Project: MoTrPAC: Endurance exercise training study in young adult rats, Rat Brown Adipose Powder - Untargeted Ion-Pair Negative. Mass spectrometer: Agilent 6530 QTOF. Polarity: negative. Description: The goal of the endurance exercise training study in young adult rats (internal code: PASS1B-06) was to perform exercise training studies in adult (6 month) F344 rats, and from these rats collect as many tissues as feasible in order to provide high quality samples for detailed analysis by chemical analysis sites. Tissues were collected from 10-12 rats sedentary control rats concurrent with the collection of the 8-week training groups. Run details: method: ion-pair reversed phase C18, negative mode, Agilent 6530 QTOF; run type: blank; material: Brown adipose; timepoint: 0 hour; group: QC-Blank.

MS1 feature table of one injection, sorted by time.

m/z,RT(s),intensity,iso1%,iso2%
467.966,459,1.7e3,-,-
547.990,459,1.7e3,-,-
537.180,459,1.5e3,-,-
442.974,460,2.5e3,-,-
358.962,460,2.5e3,-,-
549.016,460,2.4e3,-,-
424.998,460,2.0e3,-,-
500.964,460,1.9e3,-,-
202.989,460,1.8e3,-,-
557.124,460,1.6e3,-,-
216.856,460,1.5e3,-,-
674.947,460,1.5e3,-,-
523.975,460,1.5e3,-,-
416.935,460,1.4e3,-,-
158.891,460,1.3e3,-,-
382.991,461,3.4e3,-,-
299.160,461,3.2e3,-,-
385.018,461,2.5e3,-,-
549.026,461,2.5e3,-,-
349.050,461,1.9e3,-,-
133.924,461,1.7e3,-,-
624.946,461,1.6e3,-,-
552.915,461,1.5e3,-,-
297.188,461,1.5e3,-,-
521.932,461,1.4e3,-,-
431.052,461,1.4e3,-,-
317.983,461,1.3e3,-,-
446.960,461,1.3e3,-,-
467.018,462,3.6e3,-,-
465.987,462,3.5e3,-,-
215.185,462,3.2e3,-,-
381.163,462,2.8e3,-,-
484.976,462,2.6e3,-,-
554.148,462,2.3e3,-,-
300.984,462,2.1e3,-,-
392.140,462,2.1e3,-,-
458.956,462,1.8e3,-,-
584.964,462,1.7e3,-,-
486.973,462,1.7e3,-,-
543.009,462,1.6e3,-,-
536.176,463,3.7e3,-,-
660.168,463,2.1e3,-,-
539.152,463,2.0e3,-,-
402.974,463,1.8e3,-,-
507.037,463,1.7e3,-,-
438.971,463,1.7e3,-,-
623.978,463,1.4e3,-,-
716.933,463,1.3e3,-,-
359.030,464,2.1e3,-,-
401.959,464,1.9e3,-,-
218.982,464,1.8e3,-,-
421.002,464,1.7e3,-,-
565.961,464,1.7e3,-,-
437.928,464,1.7e3,-,-
410.986,464,1.5e3,-,-
326.981,464,1.4e3,-,-
336.178,464,1.4e3,-,-
174.993,464,1.4e3,-,-
185.044,465,3.3e3,-,-
441.032,465,1.9e3,-,-
399.987,465,1.8e3,-,-
543.947,465,1.7e3,-,-
634.936,465,1.6e3,-,-
463.165,465,1.5e3,-,-
418.969,465,1.3e3,-,-
307.999,465,1.3e3,-,-
375.146,466,2.4e3,-,-
525.955,466,1.8e3,-,-
514.956,466,1.5e3,-,-
390.001,467,4.0e3,-,-
237.951,467,3.1e3,-,-
319.955,467,3.0e3,-,-
472.003,467,2.3e3,-,-
510.947,467,2.2e3,-,-
592.949,467,1.4e3,-,-
301.982,468,3.7e3,-,-
428.947,468,2.3e3,-,-
222.952,469,3.9e3,-,-
468.961,469,2.1e3,-,-
346.943,469,1.5e3,-,-
376.209,471,1.4e3,-,-
245.895,473,1.4e3,-,-
393.119,474,1.9e3,34,60
243.899,475,2.9e3,-,-
401.902,477,1.7e3,-,-
386.959,479,1.3e3,-,-
395.881,480,1.8e3,-,-
735.792,489,2.5e3,-,-
346.296,492,1.4e3,-,-
741.809,492,1.4e3,-,-
820.769,493,1.8e3,-,-
358.198,502,2.7e3,-,-
692.092,503,1.7e3,-,-
868.064,503,1.3e3,-,-
947.025,506,1.3e3,-,-
483.960,508,1.7e3,-,-
132.923,512,2.3e3,-,-
525.012,512,1.7e3,-,-
360.073,513,3.4e3,-,-
424.070,513,1.8e3,-,-
443.077,513,1.8e3,-,-
723.155,513,1.3e3,-,-
230.869,514,4.3e3,25,-
346.056,514,3.7e3,-,-
115.920,514,3.4e3,-,-
200.859,514,2.1e3,-,-
461.000,514,1.6e3,-,-
531.029,514,1.5e3,-,-
1051.946,516,1.5e3,34,-
99.926,516,1.4e3,-,-
862.047,522,1.6e3,-,-
1032.003,522,1.4e3,-,-
248.009,538,1.4e3,-,-
327.037,538,1.4e3,-,-
480.859,541,2.4e3,-,-
316.151,548,1.3e3,-,-
409.042,552,1.3e3,-,-
245.034,553,2.3e3,-,-
301.981,558,1.9e3,-,-
395.882,561,1.8e3,-,-
911.764,565,1.9e3,-,-
565.837,569,2.4e3,-,-
820.769,570,3.0e3,-,-
1160.679,571,1.5e3,-,-
735.792,572,2.6e3,-,-
1075.702,572,1.7e3,-,-
650.814,573,3.2e3,-,-
990.725,573,1.8e3,-,-
741.809,574,3.1e3,-,-
124.984,576,4.2e3,-,-
905.747,576,2.4e3,-,-
571.854,577,3.9e3,-,-
656.832,578,3.6e3,-,-
486.876,580,4.1e3,-,-
826.787,580,2.4e3,-,-
996.741,580,1.8e3,-,-
1081.720,581,1.5e3,-,-
390.001,584,1.3e3,-,-
299.008,586,1.9e3,-,-
375.226,587,2.4e3,-,-
295.028,587,1.8e3,-,-
115.921,587,1.6e3,-,-
222.017,587,1.5e3,-,-
298.002,587,1.5e3,-,-
219.042,587,1.3e3,-,-
326.194,588,3.1e3,-,-
280.160,588,2.4e3,19,-
119.036,588,2.1e3,-,-
193.171,589,1.5e3,-,-
543.830,590,1.3e3,-,-
96.961,591,3.7e3,-,-
458.851,591,1.4e3,-,-
424.125,592,4.0e3,20,-
361.129,592,1.6e3,-,-
144.992,593,1.4e3,-,-
345.012,594,1.3e3,-,-
426.022,596,3.8e3,21,-
614.928,596,1.7e3,27,-
510.999,596,1.4e3,-,-
764.556,616,1.8e3,-,-
426.022,616,1.8e3,-,-
132.923,617,1.3e3,-,-
305.022,619,1.3e3,-,-
443.250,622,2.0e3,30,-
214.181,624,1.4e3,-,-
859.547,626,2.3e3,-,-
861.560,626,1.4e3,49,-
856.570,626,1.4e3,-,-
115.921,632,1.6e3,-,-
130.944,633,2.7e3,-,-
509.072,633,2.4e3,-,-
597.092,633,1.9e3,35,-
503.124,633,1.9e3,-,-
132.923,633,1.7e3,-,-
1024.955,633,1.6e3,-,-
1018.938,633,1.5e3,-,-
253.121,633,1.5e3,-,-
933.960,633,1.5e3,-,-
1138.144,633,1.4e3,73,-
527.045,634,4.0e3,31,41
509.140,634,3.9e3,31,-
795.259,634,3.9e3,42,14
679.027,634,3.5e3,17,-
594.050,634,3.4e3,-,-
1053.168,634,3.4e3,45,-
530.039,634,3.4e3,41,-
1081.379,634,3.2e3,89,28
968.190,634,3.1e3,67,-
764.006,634,2.9e3,31,-
1166.358,634,2.8e3,56,-
848.982,634,2.7e3,-,-
1047.149,634,2.3e3,51,-
877.194,634,2.2e3,-,-
939.978,634,2.1e3,-,-
962.173,634,1.7e3,-,-
594.116,634,1.6e3,-,-
1103.916,634,1.5e3,-,-
880.237,634,1.5e3,52,-
477.087,634,1.4e3,-,-
493.093,635,1.5e3,-,-
